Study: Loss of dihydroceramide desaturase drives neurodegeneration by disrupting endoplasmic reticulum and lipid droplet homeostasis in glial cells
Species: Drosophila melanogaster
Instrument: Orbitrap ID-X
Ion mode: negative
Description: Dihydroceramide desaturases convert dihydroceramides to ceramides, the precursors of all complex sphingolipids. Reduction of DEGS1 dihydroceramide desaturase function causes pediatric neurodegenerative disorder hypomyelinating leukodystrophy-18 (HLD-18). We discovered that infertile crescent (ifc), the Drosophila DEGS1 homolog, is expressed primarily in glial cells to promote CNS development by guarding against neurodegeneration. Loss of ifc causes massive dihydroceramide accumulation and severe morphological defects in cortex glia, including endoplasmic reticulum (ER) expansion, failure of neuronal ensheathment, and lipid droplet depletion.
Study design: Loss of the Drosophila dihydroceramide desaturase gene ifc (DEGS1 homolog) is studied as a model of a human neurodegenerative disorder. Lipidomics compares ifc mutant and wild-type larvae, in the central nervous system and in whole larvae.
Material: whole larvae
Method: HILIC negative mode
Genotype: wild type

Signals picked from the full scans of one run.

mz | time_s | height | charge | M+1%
132.868 | 209 | 4.4e4 | - | -
200.048 | 209 | 6.8e4 | 1 | 11
99.009 | 209 | 5.1e4 | - | -
91.030 | 209 | 3.7e4 | - | -
157.052 | 209 | 2.7e4 | - | -
121.051 | 209 | 2.1e4 | - | -
130.041 | 209 | 2.0e4 | 1 | 15
157.027 | 209 | 1.5e4 | - | -
178.051 | 210 | 1.6e5 | - | -
225.024 | 210 | 1.9e4 | - | -
151.030 | 210 | 1.3e4 | - | -
164.076 | 210 | 1.3e4 | - | -
121.051 | 211 | 2.1e4 | - | -
99.009 | 212 | 5.4e4 | - | -
142.999 | 212 | 6.3e4 | - | -
138.031 | 212 | 5.1e4 | - | -
92.928 | 212 | 4.6e4 | - | -
119.025 | 212 | 4.5e4 | - | -
147.030 | 212 | 3.0e4 | - | -
156.041 | 214 | 1.7e4 | - | -
111.009 | 215 | 2.7e4 | - | -
196.065 | 215 | 1.9e4 | - | -
198.954 | 215 | 1.9e4 | - | -
142.999 | 215 | 6.8e4 | - | -
88.040 | 215 | 4.4e4 | - | -
157.052 | 216 | 3.2e4 | - | -
70.946 | 216 | 1.8e4 | - | -
83.025 | 216 | 6.8e4 | - | -
199.038 | 216 | 5.9e4 | 1 | 8
99.009 | 217 | 5.7e4 | - | -
72.943 | 217 | 1.4e4 | - | -
141.021 | 218 | 6.3e4 | - | -
119.025 | 218 | 4.7e4 | - | -
97.041 | 219 | 8.6e4 | - | -
196.065 | 219 | 1.8e4 | - | -
441.117 | 220 | 2.1e4 | - | -
99.009 | 220 | 7.3e4 | - | -
91.030 | 220 | 3.2e4 | - | -
142.999 | 221 | 8.6e4 | - | -
107.025 | 222 | 3.5e4 | - | -
506.167 | 222 | 1.6e4 | - | -
134.074 | 222 | 2.8e4 | - | -
202.072 | 222 | 1.6e4 | - | -
129.019 | 223 | 9.8e4 | - | -
99.009 | 223 | 7.6e4 | - | -
141.021 | 223 | 6.1e4 | - | -
85.030 | 223 | 1.6e4 | - | -
208.986 | 223 | 1.5e5 | 1 | 7
571.130 | 223 | 8.0e4 | - | -
83.025 | 223 | 7.9e4 | - | -
88.040 | 223 | 4.9e4 | - | -
226.013 | 223 | 4.6e4 | 1 | 10
111.009 | 223 | 3.7e4 | - | -
157.052 | 223 | 2.5e4 | - | -
267.081 | 223 | 2.5e4 | - | -
98.967 | 224 | 1.1e5 | - | -
267.064 | 224 | 3.6e4 | - | -
196.065 | 224 | 2.0e4 | - | -
267.062 | 224 | 1.7e4 | - | -
116.025 | 225 | 5.2e4 | - | -
130.041 | 225 | 2.2e4 | - | -
136.863 | 225 | 1.4e4 | - | -
267.082 | 225 | 5.1e4 | - | -
119.025 | 225 | 4.8e4 | - | -
228.010 | 225 | 1.7e4 | - | -
228.000 | 226 | 7.9e4 | 1 | 19
202.084 | 226 | 3.0e4 | - | -
173.489 | 226 | 2.5e4 | - | -
122.036 | 226 | 1.7e4 | - | -
441.118 | 226 | 1.5e4 | - | -
202.068 | 226 | 1.5e4 | - | -
573.129 | 226 | 7.4e4 | - | -
202.070 | 226 | 3.4e4 | - | -
130.957 | 226 | 2.1e4 | - | -
774.250 | 226 | 1.7e4 | 1 | 32
268.071 | 227 | 1.1e5 | 1 | 9
129.019 | 227 | 8.3e4 | - | -
267.065 | 227 | 6.7e4 | - | -
506.167 | 227 | 4.3e4 | - | -
130.084 | 227 | 1.6e4 | - | -
303.040 | 227 | 1.5e4 | - | -
243.062 | 227 | 1.4e4 | - | -
306.050 | 227 | 5.5e4 | - | -
840.003 | 227 | 2.1e4 | 3 | 114
166.064 | 228 | 4.2e4 | - | -
865.656 | 228 | 1.9e4 | - | -
135.031 | 228 | 1.4e5 | 1 | 8
90.010 | 228 | 4.5e4 | - | -
863.988 | 228 | 2.0e4 | 3 | 142
202.085 | 229 | 4.2e4 | - | -
535.156 | 229 | 3.1e4 | 1 | 24
305.018 | 229 | 2.6e4 | - | -
173.489 | 229 | 2.3e4 | - | -
574.133 | 229 | 1.9e4 | - | -
274.062 | 229 | 1.8e4 | - | -
136.071 | 229 | 1.6e4 | - | -
164.012 | 229 | 1.6e4 | - | -
508.163 | 229 | 1.4e4 | - | -
91.022 | 229 | 4.2e4 | - | -
304.047 | 229 | 2.0e4 | - | -
